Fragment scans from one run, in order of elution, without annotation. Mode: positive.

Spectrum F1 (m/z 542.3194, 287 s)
# m/z  I(rel)
86.068  0.082
95.058  0.038
104.081  0.050
109.076  0.031
146.960  1.000
147.964  0.025
164.971  0.034
184.055  0.040
240.085  0.075
263.224  0.025
337.196  0.020
337.265  0.698
338.268  0.176
359.248  0.076
473.194  0.025
483.244  0.689
484.247  0.183
485.251  0.030
542.319  0.288

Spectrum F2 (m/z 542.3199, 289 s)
# m/z  I(rel)
81.041  0.025
86.069  0.084
95.058  0.045
104.081  0.032
109.075  0.028
135.094  0.023
146.960  1.000
147.963  0.027
164.971  0.041
184.055  0.053
240.084  0.030
263.225  0.029
337.265  0.736
338.268  0.188
359.248  0.071
483.244  0.606
484.248  0.165
485.253  0.024
542.319  0.207

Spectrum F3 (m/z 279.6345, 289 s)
# m/z  I(rel)
81.042  0.046
86.067  0.243
95.057  0.085
104.081  0.170
112.966  0.089
118.896  0.058
124.976  0.491
130.979  0.088
136.908  0.295
139.010  0.041
154.920  0.136
162.927  0.127
166.045  0.053
172.933  0.114
180.939  0.120
181.006  0.202
184.055  1.000
185.059  0.048
190.946  0.095
192.942  0.099
198.953  0.119
210.950  0.175
216.967  0.042
224.092  0.053
228.964  0.087
240.084  0.444
241.087  0.055
258.029  0.086

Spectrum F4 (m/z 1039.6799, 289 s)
# m/z  I(rel)
104.082  0.045
146.960  0.067
184.055  1.000
185.058  0.067
337.265  0.107
457.222  0.070
460.286  0.034
465.307  0.035
473.190  0.037
478.286  0.137
479.288  0.055
483.244  0.249
484.256  0.074
500.274  0.145
501.278  0.050
518.342  0.045
520.275  0.032
520.337  0.470
521.336  0.091
522.251  0.102
522.338  0.041
542.321  0.564
543.324  0.196
560.329  0.039
1036.571  0.044
1039.671  0.071

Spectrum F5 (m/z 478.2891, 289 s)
# m/z  I(rel)
81.041  0.033
95.058  0.048
98.957  0.025
107.059  0.022
109.075  0.032
121.077  0.021
123.093  0.025
154.989  0.037
173.001  0.030
216.047  0.028
263.224  0.046
306.268  0.184
307.271  0.041
337.264  1.000
338.267  0.250
339.270  0.030

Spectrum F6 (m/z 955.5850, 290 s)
# m/z  I(rel)
154.989  0.025
216.047  0.047
263.224  0.045
306.268  0.057
337.265  0.934
338.267  0.218
339.271  0.031
417.233  0.053
460.278  0.254
461.281  0.078
478.289  1.000
479.292  0.278
480.295  0.039

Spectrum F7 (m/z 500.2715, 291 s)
# m/z  I(rel)
120.942  0.093
145.974  0.023
176.973  0.031
194.984  0.141
337.264  0.268
338.267  0.067
359.247  0.034
377.258  0.073
378.265  0.027
439.217  0.117
440.220  0.034
455.186  0.024
457.228  1.000
458.232  0.274
459.236  0.027
473.194  0.101
500.269  0.094

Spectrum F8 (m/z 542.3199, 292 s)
# m/z  I(rel)
86.068  0.052
104.081  0.406
105.084  0.027
146.960  0.213
184.055  0.032
337.196  0.025
337.265  0.137
338.268  0.027
439.217  0.024
473.194  0.031
483.244  1.000
484.248  0.290
485.250  0.044
502.326  0.044
542.320  0.157

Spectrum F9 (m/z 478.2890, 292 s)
# m/z  I(rel)
81.040  0.023
95.058  0.057
107.062  0.033
109.076  0.045
119.061  0.036
121.077  0.030
123.093  0.028
151.128  0.023
154.988  0.037
161.113  0.029
173.002  0.024
184.056  0.026
216.045  0.021
263.226  0.032
306.268  0.160
307.274  0.038
337.264  1.000
338.267  0.226
339.271  0.033

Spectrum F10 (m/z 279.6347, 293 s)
# m/z  I(rel)
86.069  0.085
95.059  0.146
104.080  0.316
110.950  0.087
112.966  0.235
124.976  0.273
130.001  0.066
130.979  0.139
133.080  0.070
136.908  0.243
147.095  0.069
148.993  0.138
154.922  0.112
162.926  0.129
166.043  0.090
172.937  0.079
180.938  0.161
184.055  1.000
185.057  0.086
192.939  0.174
198.952  0.118
210.950  0.203
216.964  0.169
218.091  0.100
228.963  0.155
233.117  0.084
240.085  0.289
240.253  0.098

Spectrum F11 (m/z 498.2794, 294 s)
# m/z  I(rel)
85.073  0.042
88.011  0.088
95.059  0.029
98.957  0.096
106.024  0.031
109.076  0.028
154.989  0.151
173.002  0.076
185.996  0.025
236.134  0.213
237.137  0.022
239.222  0.058
313.263  1.000
314.267  0.225
315.272  0.024
325.260  0.020
326.260  0.096
327.264  0.022
337.264  0.046
393.233  0.031
408.272  0.035
439.214  0.022
457.229  0.117
458.232  0.021
478.347  0.041
495.304  0.039
496.305  0.022
496.361  0.158

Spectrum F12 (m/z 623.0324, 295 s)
# m/z  I(rel)
289.932  0.055
331.945  0.085
351.952  0.067
393.964  0.167
413.970  0.132
415.965  0.095
455.982  0.173
457.979  0.054
475.989  0.206
477.986  0.315
540.004  0.868
541.007  0.089
558.014  0.276
623.032  1.000

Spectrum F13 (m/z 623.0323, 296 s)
# m/z  I(rel)
287.935  0.042
289.931  0.068
290.915  0.039
329.950  0.044
331.943  0.102
351.953  0.076
393.964  0.188
413.971  0.141
415.966  0.147
455.984  0.134
457.979  0.051
475.990  0.221
477.986  0.346
540.004  0.897
541.006  0.098
558.014  0.288
623.031  1.000

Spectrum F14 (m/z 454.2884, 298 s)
# m/z  I(rel)
85.072  0.028
109.075  0.026
154.989  0.041
239.223  0.036
282.267  0.135
283.270  0.035
313.263  1.000
314.267  0.220
315.271  0.025
335.180  0.031

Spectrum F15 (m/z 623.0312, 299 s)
# m/z  I(rel)
289.932  0.048
331.944  0.119
351.951  0.067
393.965  0.163
413.970  0.115
415.966  0.111
455.983  0.165
457.978  0.047
475.990  0.170
477.986  0.314
478.984  0.039
540.004  0.841
541.007  0.101
558.015  0.262
623.032  1.000

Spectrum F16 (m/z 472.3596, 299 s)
# m/z  I(rel)
107.061  0.028
113.033  0.025
120.940  0.030
140.044  0.040
144.077  0.055
162.087  0.036
194.985  0.034
236.135  1.000
237.137  0.150
311.246  0.030
313.264  0.128
314.266  0.028
317.171  0.027
319.187  0.026
335.184  0.087
336.187  0.042
337.197  0.035
353.207  0.033
410.352  0.035
411.179  0.042
412.177  0.027
415.217  0.037
433.225  0.215
434.231  0.053
454.345  0.198
455.183  0.053
455.353  0.051
472.358  0.881

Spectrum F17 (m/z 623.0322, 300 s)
# m/z  I(rel)
289.932  0.045
331.946  0.085
351.951  0.054
352.939  0.042
393.963  0.187
413.972  0.115
415.965  0.100
455.980  0.131
457.982  0.053
475.989  0.175
477.985  0.328
478.981  0.040
540.004  0.864
541.007  0.097
558.016  0.249
623.032  1.000

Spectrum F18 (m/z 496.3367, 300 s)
# m/z  I(rel)
86.068  0.046
104.081  0.226
124.975  0.052
184.055  1.000
185.057  0.057
236.134  0.059
258.096  0.021
313.263  0.050
337.266  0.051
478.324  0.044
496.337  0.152

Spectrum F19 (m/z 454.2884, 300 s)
# m/z  I(rel)
67.023  0.020
69.039  0.022
81.041  0.056
93.043  0.040
95.058  0.119
97.074  0.024
98.958  0.050
105.044  0.040
107.059  0.043
109.075  0.115
119.062  0.056
120.941  0.142
121.076  0.027
123.093  0.077
133.078  0.055
135.094  0.030
137.111  0.039
147.095  0.033
161.111  0.033
163.128  0.040
191.084  0.021
194.984  0.102
210.952  0.031
263.221  0.030
313.263  0.056
337.264  1.000
338.269  0.175
359.245  0.077

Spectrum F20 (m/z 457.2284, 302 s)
# m/z  I(rel)
67.024  0.029
81.040  0.114
83.057  0.050
91.026  0.038
95.059  0.125
97.075  0.029
105.041  0.031
107.061  0.087
109.075  0.090
119.061  0.024
120.942  0.161
121.077  0.055
123.092  0.036
133.075  0.039
147.096  0.071
151.126  0.026
161.109  0.025
163.128  0.024
175.129  0.024
194.985  0.058
236.133  0.028
245.213  0.024
263.223  0.048
314.269  0.028
337.265  1.000
338.267  0.221
359.245  0.068
457.222  0.146

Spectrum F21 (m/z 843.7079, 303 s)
# m/z  I(rel)
184.055  0.026
236.134  0.107
346.323  0.043
433.290  0.025
480.364  0.093
481.367  0.059
498.375  1.000
499.381  0.286
500.381  0.086
520.353  0.063

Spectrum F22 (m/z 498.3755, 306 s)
# m/z  I(rel)
144.080  0.056
236.134  1.000
237.138  0.117
480.364  0.189
481.368  0.065
498.375  0.957

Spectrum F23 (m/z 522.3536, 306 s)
# m/z  I(rel)
104.081  0.112
124.976  0.026
184.055  0.503
185.058  0.033
417.291  0.145
418.295  0.035
433.287  1.000
434.290  0.253
435.293  0.039
461.282  0.030
504.342  0.022
520.358  0.216
522.354  0.092

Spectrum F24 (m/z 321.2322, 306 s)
# m/z  I(rel)
95.059  0.036
107.060  0.021
109.038  0.065
123.056  0.420
124.060  0.039
133.078  0.026
135.057  0.064
137.073  0.034
179.124  1.000
180.128  0.078
193.140  0.030
265.167  0.253
266.168  0.039
303.220  0.039
321.233  0.260

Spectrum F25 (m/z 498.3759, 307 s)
# m/z  I(rel)
144.080  0.052
236.134  1.000
237.138  0.116
480.364  0.150
481.368  0.055
498.376  0.720

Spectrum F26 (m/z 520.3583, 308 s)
# m/z  I(rel)
86.068  0.034
104.080  0.176
124.976  0.050
174.129  0.022
184.054  0.697
185.059  0.035
339.281  0.020
417.291  0.145
418.295  0.044
433.287  1.000
434.292  0.290
435.294  0.057
461.283  0.028
504.341  0.041
520.356  0.213

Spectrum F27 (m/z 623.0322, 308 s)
# m/z  I(rel)
125.967  0.056
289.932  0.043
290.917  0.044
291.928  0.042
331.945  0.095
351.951  0.074
353.947  0.053
393.962  0.214
413.971  0.110
415.966  0.124
455.984  0.157
457.981  0.052
475.991  0.185
477.984  0.302
540.004  0.958
541.005  0.087
558.016  0.298
623.031  1.000

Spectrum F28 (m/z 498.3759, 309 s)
# m/z  I(rel)
144.079  0.045
236.134  1.000
237.138  0.130
480.364  0.160
481.371  0.044
498.376  0.738

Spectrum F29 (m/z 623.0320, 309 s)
# m/z  I(rel)
291.926  0.037
331.942  0.073
351.953  0.048
393.965  0.170
395.960  0.043
413.972  0.114
415.967  0.094
455.983  0.155
457.979  0.050
475.990  0.175
477.985  0.280
540.005  0.806
541.005  0.089
558.016  0.234
623.032  1.000

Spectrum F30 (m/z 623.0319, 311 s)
# m/z  I(rel)
125.967  0.042
289.930  0.046
290.916  0.040
291.930  0.042
329.948  0.045
331.943  0.103
351.952  0.076
353.944  0.042
373.959  0.043
393.964  0.204
413.972  0.148
415.966  0.110
455.982  0.177
457.979  0.061
475.989  0.175
477.986  0.358
478.985  0.049
540.004  0.943
541.007  0.087
558.015  0.322
623.031  1.000

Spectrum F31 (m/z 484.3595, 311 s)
# m/z  I(rel)
84.052  0.222
85.054  0.028
95.057  0.024
102.028  0.149
129.048  0.024
130.063  0.437
131.067  0.069
145.081  0.025
147.094  0.038
173.117  0.024
176.108  0.193
177.113  0.039
201.147  0.027
204.103  0.024
222.118  1.000
223.120  0.139
236.134  0.062
239.164  0.030
337.270  0.024
375.302  0.024
393.306  0.032
438.349  0.075
439.356  0.040
468.363  0.022
481.287  0.028
481.333  0.022
482.292  0.052
484.360  0.694

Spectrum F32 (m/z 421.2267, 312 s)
# m/z  I(rel)
120.941  0.016
141.066  0.061
146.960  0.458
147.962  0.018
203.027  0.107
221.039  0.287
222.040  0.017
241.165  0.015
321.133  0.705
322.135  0.103
337.192  0.016
419.176  0.081
421.227  1.000

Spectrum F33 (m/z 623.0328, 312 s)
# m/z  I(rel)
289.930  0.060
329.947  0.038
331.945  0.078
351.951  0.051
393.963  0.193
413.971  0.112
415.965  0.123
455.983  0.146
457.978  0.047
475.990  0.195
477.987  0.294
540.004  0.779
541.005  0.066
558.015  0.258
559.019  0.037
623.032  1.000

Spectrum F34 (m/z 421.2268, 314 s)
# m/z  I(rel)
86.069  0.043
93.042  0.037
95.057  0.036
107.060  0.049
119.062  0.037
141.067  0.049
146.960  0.667
147.096  0.049
147.965  0.088
203.026  0.102
221.038  0.444
222.039  0.041
281.147  0.036
303.207  0.040
321.133  0.680
322.132  0.112
421.226  1.000

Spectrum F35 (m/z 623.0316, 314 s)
# m/z  I(rel)
331.944  0.092
351.951  0.065
353.949  0.037
373.956  0.041
393.963  0.170
413.970  0.101
415.966  0.102
455.982  0.127
457.978  0.044
475.989  0.164
477.985  0.257
478.983  0.043
540.003  0.778
541.006  0.075
558.015  0.231
623.032  1.000

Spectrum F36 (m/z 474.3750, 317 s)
# m/z  I(rel)
144.079  0.042
236.134  1.000
237.137  0.125
313.264  0.029
389.194  0.024
407.203  0.053
425.215  0.081
456.363  0.149
457.368  0.052
474.375  0.718

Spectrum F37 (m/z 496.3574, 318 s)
# m/z  I(rel)
95.059  0.030
144.079  0.053
162.094  0.020
236.134  1.000
237.138  0.046
389.194  0.035
393.290  0.096
407.206  0.071
409.286  0.603
410.290  0.117
411.288  0.023
425.217  0.089
480.359  0.024
482.381  0.089
496.359  0.122

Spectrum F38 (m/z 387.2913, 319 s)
# m/z  I(rel)
84.997  0.011
142.991  0.017
184.961  0.010
207.015  0.024
223.046  0.068
224.049  0.011
225.027  0.127
226.032  0.016
227.005  0.017
281.038  0.026
283.022  0.012
283.258  0.012
299.051  0.050
300.058  0.011
385.177  0.023
385.247  0.009
385.287  0.028
387.291  1.000

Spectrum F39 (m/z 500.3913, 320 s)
# m/z  I(rel)
119.060  0.026
123.093  0.029
144.079  0.044
162.093  0.036
236.135  1.000
237.136  0.079
238.113  0.158
242.158  0.022
415.178  0.059
433.185  0.064
480.362  0.113
481.373  0.020
482.383  0.072
483.379  0.030
498.373  0.204
500.392  0.294

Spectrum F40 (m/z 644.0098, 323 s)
# m/z  I(rel)
205.007  0.158
261.117  0.059
353.186  0.049
355.215  0.047
433.281  0.356
434.284  0.070
443.269  0.050
489.274  0.155
523.351  0.083
524.360  0.078
545.338  1.000
546.344  0.231
547.340  0.112
548.349  0.048
563.345  0.274
564.355  0.091
565.358  0.048
623.382  0.050
625.298  0.065
628.384  0.045
640.420  0.089
641.404  0.155
642.382  0.222
642.453  0.051
644.016  0.094

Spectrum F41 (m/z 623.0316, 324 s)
# m/z  I(rel)
142.064  0.060
159.038  0.058
175.034  0.045
183.025  0.056
184.078  0.091
243.102  0.041
261.113  0.559
262.116  0.061
269.924  0.039
331.944  0.072
351.952  0.079
353.949  0.039
359.096  0.095
393.963  0.196
413.971  0.101
415.965  0.121
455.984  0.177
457.979  0.055
475.991  0.173
477.986  0.300
478.981  0.047
523.354  0.706
524.357  0.221
525.355  0.090
540.004  0.903
541.009  0.102
558.017  0.277
623.032  1.000

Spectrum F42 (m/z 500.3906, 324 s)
# m/z  I(rel)
131.062  0.022
144.080  0.032
146.058  0.034
162.091  0.030
176.109  0.021
222.116  0.023
236.134  1.000
237.140  0.130
238.113  0.280
239.113  0.022
433.185  0.024
480.366  0.031
482.381  0.134
483.384  0.052
497.276  0.031
497.387  0.020
498.375  0.145
500.391  0.534

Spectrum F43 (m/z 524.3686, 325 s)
# m/z  I(rel)
86.068  0.036
104.082  0.227
124.977  0.053
184.055  1.000
185.057  0.038
258.096  0.037
341.293  0.031
506.353  0.021
524.368  0.180

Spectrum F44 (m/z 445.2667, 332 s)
# m/z  I(rel)
93.041  0.023
109.075  0.025
161.113  0.020
173.070  0.023
183.102  0.028
205.101  0.020
211.139  0.026
387.221  0.025
417.271  0.057
430.246  0.026
443.332  0.078
445.266  1.000

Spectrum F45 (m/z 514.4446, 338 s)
# m/z  I(rel)
79.024  0.039
186.124  0.047
212.144  0.113
230.161  1.000
231.168  0.042
236.141  0.046
280.289  0.074
283.250  0.046
292.289  0.063
293.275  0.058
298.300  0.142
310.298  0.888
311.302  0.123
312.304  0.042
328.311  0.834
329.314  0.290
470.327  0.047
478.428  0.046
496.430  0.098
497.439  0.080
514.445  0.906

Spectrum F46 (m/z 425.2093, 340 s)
# m/z  I(rel)
93.042  0.044
107.058  0.048
119.064  0.086
133.080  0.067
142.059  0.048
145.078  0.052
159.093  0.047
184.960  0.047
187.093  0.045
193.142  0.053
207.048  0.048
281.128  0.222
293.122  0.047
309.123  0.052
327.134  0.054
365.188  0.643
366.189  0.069
367.194  0.075
384.193  0.043
423.187  0.043
423.225  0.041
425.208  1.000

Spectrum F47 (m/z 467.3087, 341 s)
# m/z  I(rel)
159.097  0.053
161.106  0.042
169.083  0.041
185.116  0.058
197.112  0.044
199.128  0.059
209.117  0.052
217.031  0.039
225.149  0.053
377.311  0.053
395.320  0.043
464.316  0.049
465.310  0.058
467.309  1.000

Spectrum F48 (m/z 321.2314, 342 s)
# m/z  I(rel)
67.022  0.046
95.059  0.099
97.073  0.064
109.039  0.113
109.075  0.073
117.048  0.046
123.057  0.451
135.057  0.097
137.070  0.051
147.094  0.082
179.123  1.000
180.126  0.074
187.130  0.048
265.165  0.289
319.211  0.078
321.233  0.333

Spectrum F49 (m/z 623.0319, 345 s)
# m/z  I(rel)
309.941  0.039
331.944  0.073
351.950  0.053
353.947  0.042
393.963  0.196
413.971  0.106
415.966  0.105
455.982  0.119
457.981  0.060
475.991  0.173
477.986  0.279
540.004  0.828
541.006  0.072
558.014  0.227
623.031  1.000

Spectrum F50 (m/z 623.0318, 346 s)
# m/z  I(rel)
289.930  0.062
290.915  0.041
331.943  0.116
351.953  0.067
353.947  0.043
391.967  0.037
393.965  0.167
413.973  0.144
415.967  0.106
455.984  0.153
457.979  0.044
475.989  0.163
477.986  0.329
478.985  0.053
540.004  0.932
541.003  0.100
558.015  0.290
620.442  0.055
623.032  1.000

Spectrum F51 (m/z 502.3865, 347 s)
# m/z  I(rel)
109.077  0.078
125.108  0.053
133.079  0.062
142.055  0.071
147.096  0.053
155.064  0.240
157.080  1.000
158.084  0.115
159.095  0.185
161.115  0.111
169.078  0.053
189.111  0.054
197.114  0.112
199.130  0.084
209.114  0.058
225.144  0.066
236.132  0.104
241.180  0.062
251.166  0.141
253.181  0.058
269.186  0.053
271.192  0.092
377.312  0.722
378.316  0.118
395.328  0.056
396.324  0.052
409.339  0.112
499.280  0.077

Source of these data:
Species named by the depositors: Several mushrooms species
Acquired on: impact HD
Run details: setting: wild collected, mushroom festival, rural; material: mushroom fruiting body tissue; extract: methanol
Study: Mount Pisgah Mushrooms 2019 Samples
Repository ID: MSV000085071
